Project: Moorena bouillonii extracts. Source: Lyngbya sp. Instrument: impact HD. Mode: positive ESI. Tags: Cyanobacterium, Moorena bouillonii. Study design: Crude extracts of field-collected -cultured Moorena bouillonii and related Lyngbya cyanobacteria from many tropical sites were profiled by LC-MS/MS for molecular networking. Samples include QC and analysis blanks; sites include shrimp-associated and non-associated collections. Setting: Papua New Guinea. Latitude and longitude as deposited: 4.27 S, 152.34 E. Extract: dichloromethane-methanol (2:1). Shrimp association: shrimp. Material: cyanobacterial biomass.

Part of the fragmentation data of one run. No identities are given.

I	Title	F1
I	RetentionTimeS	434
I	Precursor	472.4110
107.0209, 18.8%
112.0851, 9.7%
284.2816, 100.0%
285.2865, 22.2%
366.3651, 75.1%
367.3695, 28.7%
368.3714, 5.3%
469.3102, 9.8%
470.3117, 7.7%
472.4160, 12.8%

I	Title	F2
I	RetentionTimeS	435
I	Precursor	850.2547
149.0224, 7.6%
223.0481, 19.7%
225.0285, 12.6%
281.0383, 10.7%
284.9960, 14.6%
299.0514, 37.3%
300.0500, 9.5%
341.0058, 10.7%
355.0604, 100.0%
356.0629, 33.1%
357.0587, 16.9%
359.0218, 27.3%
360.0185, 8.5%
371.0937, 32.0%
372.0939, 14.3%
429.0837, 23.4%
430.0791, 7.4%
445.1136, 10.6%

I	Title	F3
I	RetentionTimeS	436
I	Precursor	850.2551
223.0479, 14.1%
225.0288, 7.2%
266.9868, 6.5%
281.0366, 6.0%
284.9991, 12.6%
299.0480, 17.3%
341.0042, 8.5%
355.0629, 100.0%
356.0664, 19.4%
357.0601, 18.9%
359.0196, 20.9%
360.0171, 11.1%
371.0921, 18.2%
372.0904, 8.6%
429.0833, 17.4%
430.0811, 9.5%
431.0784, 9.9%
445.1143, 6.9%

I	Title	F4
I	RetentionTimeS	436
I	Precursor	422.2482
84.0483, 6.1%
100.0817, 5.3%
114.1005, 100.0%
115.1053, 11.3%
160.1103, 6.0%
166.1004, 11.6%
179.0455, 5.6%
184.1147, 10.8%
197.0775, 7.7%
201.1426, 5.4%
235.1133, 5.6%
356.2285, 5.8%
422.2530, 14.1%

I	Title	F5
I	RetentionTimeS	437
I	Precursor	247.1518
107.0310, 8.4%
124.0605, 100.0%
125.0607, 5.0%
148.0638, 21.9%
165.0928, 12.6%

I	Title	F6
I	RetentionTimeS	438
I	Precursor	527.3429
123.0121, 1.3%
173.1124, 1.0%
233.0918, 0.9%
267.0771, 0.9%
270.2268, 1.6%
283.2533, 3.1%
415.2170, 3.6%
416.2201, 0.9%
455.2503, 1.1%
456.2605, 3.3%
457.2624, 1.2%
488.2432, 2.9%
489.2481, 0.9%
525.3331, 1.2%
525.3912, 0.9%
525.4414, 1.0%
527.3426, 100.0%

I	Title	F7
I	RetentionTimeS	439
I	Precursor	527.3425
95.0528, 0.9%
137.0315, 0.9%
149.1109, 0.9%
156.0680, 1.1%
233.0915, 2.0%
270.2283, 1.7%
283.2516, 3.7%
415.2169, 3.0%
416.2181, 1.7%
455.2484, 1.1%
456.2614, 2.2%
457.2536, 1.5%
488.2476, 1.8%
525.3268, 1.1%
525.4344, 1.9%
527.3435, 100.0%

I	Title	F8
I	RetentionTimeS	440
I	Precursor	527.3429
233.0975, 1.2%
270.2286, 1.4%
415.2176, 1.9%
455.2412, 1.3%
456.2477, 1.7%
457.2555, 2.0%
488.2336, 1.8%
524.4343, 1.2%
525.2783, 1.7%
525.4344, 2.0%
527.3441, 100.0%

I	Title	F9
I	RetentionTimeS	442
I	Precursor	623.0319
269.9237, 4.7%
289.9310, 6.1%
291.9259, 4.2%
329.9489, 3.8%
331.9438, 11.0%
333.9388, 3.6%
351.9505, 7.5%
393.9641, 20.1%
413.9698, 12.1%
415.9662, 12.2%
455.9824, 14.7%
457.9799, 5.7%
475.9904, 17.3%
477.9851, 34.5%
540.0037, 83.1%
541.0076, 10.1%
558.0143, 27.1%
623.0315, 100.0%

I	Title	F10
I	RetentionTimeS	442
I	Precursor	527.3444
110.9768, 1.6%
123.0541, 1.6%
173.1118, 2.5%
181.0640, 2.1%
190.8794, 2.0%
237.0887, 1.7%
267.0832, 1.9%
270.2301, 1.9%
283.2521, 2.9%
415.2143, 3.6%
416.2232, 2.1%
455.2523, 1.6%
456.2586, 5.6%
527.3429, 100.0%

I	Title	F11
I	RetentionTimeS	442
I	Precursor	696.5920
117.0419, 3.8%
190.8816, 4.7%
311.2819, 11.4%
334.2639, 11.7%
370.2435, 79.0%
371.2458, 16.5%
372.2381, 21.4%
400.2743, 26.8%
401.2772, 9.0%
406.2040, 3.5%
624.4960, 5.6%
625.5004, 3.5%
660.4739, 49.8%
661.4785, 12.7%
662.4734, 16.3%
663.4739, 7.2%
694.4965, 3.5%
696.5910, 100.0%

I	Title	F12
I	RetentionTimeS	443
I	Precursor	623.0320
269.9237, 4.9%
287.9345, 3.8%
289.9301, 7.1%
290.9156, 4.0%
331.9438, 9.3%
351.9511, 9.1%
373.9567, 4.6%
393.9645, 21.3%
413.9708, 13.4%
415.9673, 11.9%
455.9818, 18.0%
457.9792, 6.2%
475.9899, 20.5%
477.9848, 38.5%
540.0047, 92.4%
541.0065, 10.4%
558.0151, 30.2%
623.0314, 100.0%

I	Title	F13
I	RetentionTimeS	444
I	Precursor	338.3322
83.0544, 9.3%
85.0697, 7.1%
88.0448, 5.8%
95.0555, 18.3%
97.0331, 6.2%
97.0706, 10.7%
107.0566, 6.1%
114.0635, 7.4%
123.0892, 6.5%
163.1253, 5.4%
256.2501, 100.0%
257.2551, 15.0%
281.0897, 6.1%
336.3232, 7.5%
338.3340, 35.3%

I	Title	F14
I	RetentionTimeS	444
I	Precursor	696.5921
311.2841, 7.9%
334.2697, 7.8%
370.2423, 100.0%
371.2461, 25.5%
372.2406, 25.7%
373.2445, 6.0%
400.2756, 22.8%
401.2759, 6.6%
406.2212, 5.2%
624.4965, 6.3%
660.4751, 56.8%
661.4786, 18.8%
662.4754, 25.3%
663.4739, 8.6%
696.5912, 88.3%

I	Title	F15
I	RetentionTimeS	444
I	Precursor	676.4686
226.2011, 25.4%
356.2260, 7.9%
370.2432, 100.0%
370.3249, 8.5%
371.2480, 24.4%
372.2420, 26.0%
406.2202, 70.1%
407.2246, 17.7%
408.2187, 44.3%
409.2216, 9.5%
504.5142, 7.3%
606.4631, 17.7%
607.4692, 6.2%
608.4651, 5.5%
642.4452, 10.8%
644.4445, 7.6%
674.4724, 8.6%
676.4739, 7.1%

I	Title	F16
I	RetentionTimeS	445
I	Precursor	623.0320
289.9298, 5.4%
331.9436, 11.0%
333.9401, 4.3%
351.9506, 9.2%
353.9460, 4.9%
373.9560, 4.2%
393.9628, 19.6%
413.9714, 13.5%
415.9658, 11.1%
455.9823, 18.2%
457.9799, 5.8%
475.9896, 21.0%
477.9853, 31.2%
478.9875, 4.8%
540.0037, 89.5%
541.0067, 9.5%
558.0145, 26.6%
623.0311, 100.0%

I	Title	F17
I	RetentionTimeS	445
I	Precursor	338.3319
81.0393, 5.5%
95.0553, 6.4%
97.0730, 11.7%
111.0886, 8.1%
116.0403, 5.0%
135.0922, 5.6%
256.2488, 100.0%
279.1111, 6.5%
296.3208, 6.6%
338.3334, 20.4%

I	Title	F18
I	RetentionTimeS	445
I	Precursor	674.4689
226.2010, 11.9%
370.2426, 100.0%
370.3213, 9.8%
371.2477, 23.4%
372.2407, 30.2%
373.2419, 5.4%
392.2045, 4.8%
406.2213, 71.2%
407.2236, 21.5%
408.2177, 46.2%
409.2220, 9.0%
606.4664, 17.2%
607.4716, 7.1%
608.4658, 6.5%
642.4414, 15.1%
643.4447, 8.6%
644.4376, 10.1%
674.4689, 8.2%

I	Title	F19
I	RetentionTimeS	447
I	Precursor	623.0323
287.9356, 4.0%
289.9305, 5.9%
331.9449, 9.9%
351.9516, 8.6%
353.9462, 4.1%
373.9560, 4.6%
393.9626, 20.1%
395.9587, 4.3%
413.9715, 13.1%
415.9669, 12.4%
455.9837, 16.5%
457.9788, 6.8%
475.9895, 18.7%
477.9850, 33.6%
540.0037, 91.9%
541.0068, 9.9%
558.0153, 26.5%
623.0318, 100.0%

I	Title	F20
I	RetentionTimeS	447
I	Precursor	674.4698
226.2000, 10.0%
356.2267, 5.8%
370.2426, 100.0%
370.3228, 6.2%
371.2459, 16.0%
372.2395, 27.7%
373.2460, 5.9%
406.2213, 65.9%
407.2233, 14.8%
408.2180, 38.7%
409.2225, 6.4%
606.4637, 12.4%
607.4680, 6.5%
608.4666, 4.6%
642.4431, 6.6%
643.4465, 5.4%
644.4434, 8.1%
674.4650, 6.3%

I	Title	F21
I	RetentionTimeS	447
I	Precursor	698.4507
311.2838, 5.4%
334.2660, 14.0%
370.2426, 100.0%
371.2451, 19.9%
372.2396, 32.8%
373.2435, 6.6%
400.2769, 24.5%
401.2809, 7.3%
624.4916, 8.0%
625.5062, 4.1%
660.4733, 50.1%
661.4778, 20.5%
662.4713, 18.2%
663.4747, 6.9%
696.4620, 5.7%
696.5926, 95.8%

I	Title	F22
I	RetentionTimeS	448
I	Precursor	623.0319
269.9225, 3.9%
289.9298, 6.5%
290.9160, 3.8%
311.9382, 4.2%
331.9425, 10.6%
351.9496, 8.9%
373.9568, 3.7%
393.9639, 19.6%
413.9703, 14.0%
415.9660, 9.9%
455.9831, 17.6%
457.9790, 5.4%
475.9903, 19.0%
477.9849, 33.1%
540.0038, 89.4%
541.0068, 7.4%
558.0159, 29.5%
623.0319, 100.0%

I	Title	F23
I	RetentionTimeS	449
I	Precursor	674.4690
102.0611, 5.1%
120.0752, 4.8%
226.2005, 21.3%
356.2220, 5.5%
370.2423, 100.0%
370.3227, 6.9%
371.2460, 21.3%
372.2397, 25.9%
406.2210, 70.0%
407.2238, 19.5%
408.2177, 40.0%
409.2219, 12.1%
504.5096, 5.8%
606.4663, 17.8%
608.4607, 7.2%
642.4425, 15.3%
644.4413, 9.7%
674.4706, 8.5%

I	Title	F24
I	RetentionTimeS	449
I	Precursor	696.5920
311.2863, 5.8%
334.2670, 9.9%
370.2417, 87.7%
371.2443, 21.3%
372.2399, 24.0%
373.2461, 6.7%
400.2760, 32.8%
401.2794, 7.9%
404.2046, 5.0%
406.2164, 4.9%
408.2151, 4.0%
440.1831, 7.3%
442.1787, 4.0%
660.4746, 48.4%
661.4767, 20.8%
662.4730, 20.3%
663.4705, 5.5%
696.5907, 100.0%

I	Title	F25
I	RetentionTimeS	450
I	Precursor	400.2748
135.0897, 2.4%
206.0993, 2.8%
209.1132, 2.1%
397.4150, 3.2%
398.2700, 2.8%
400.2752, 100.0%

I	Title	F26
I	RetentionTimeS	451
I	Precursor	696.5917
311.2819, 4.6%
370.2428, 22.5%
371.2443, 3.3%
372.2401, 6.1%
373.2475, 2.1%
400.2761, 26.9%
401.2758, 6.4%
404.2017, 4.7%
405.2121, 2.2%
406.2025, 1.8%
440.1843, 5.1%
441.1822, 1.9%
442.1741, 3.5%
660.4789, 8.8%
661.4801, 3.7%
662.4764, 4.4%
693.5141, 2.1%
696.5930, 100.0%

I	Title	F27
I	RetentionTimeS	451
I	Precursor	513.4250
209.0589, 3.6%
256.2487, 7.1%
283.2526, 10.3%
513.4232, 100.0%

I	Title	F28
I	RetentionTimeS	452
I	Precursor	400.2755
167.9736, 1.7%
206.0944, 1.7%
398.2578, 2.0%
400.2752, 100.0%

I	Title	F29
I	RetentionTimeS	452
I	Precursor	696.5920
193.0650, 1.8%
206.0966, 2.3%
311.2843, 3.3%
358.3206, 1.6%
370.2396, 2.8%
400.2756, 27.4%
401.2793, 5.1%
404.2070, 5.5%
405.2087, 2.3%
406.2029, 3.3%
440.1819, 8.3%
441.1829, 3.0%
442.1789, 6.5%
628.4285, 2.0%
666.4045, 2.6%
693.5381, 2.2%
694.5283, 1.9%
696.5917, 100.0%

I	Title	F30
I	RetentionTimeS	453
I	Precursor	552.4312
95.0557, 26.1%
119.0588, 59.8%
121.0745, 30.6%
133.0750, 28.8%
143.0592, 28.4%
145.0775, 41.5%
147.0943, 29.6%
157.0784, 61.8%
159.0948, 56.6%
171.0961, 40.9%
173.1114, 29.8%
175.1281, 26.9%
185.1119, 40.0%
187.1267, 28.8%
197.1130, 34.9%
209.1150, 29.4%
460.3687, 41.0%
550.6264, 100.0%
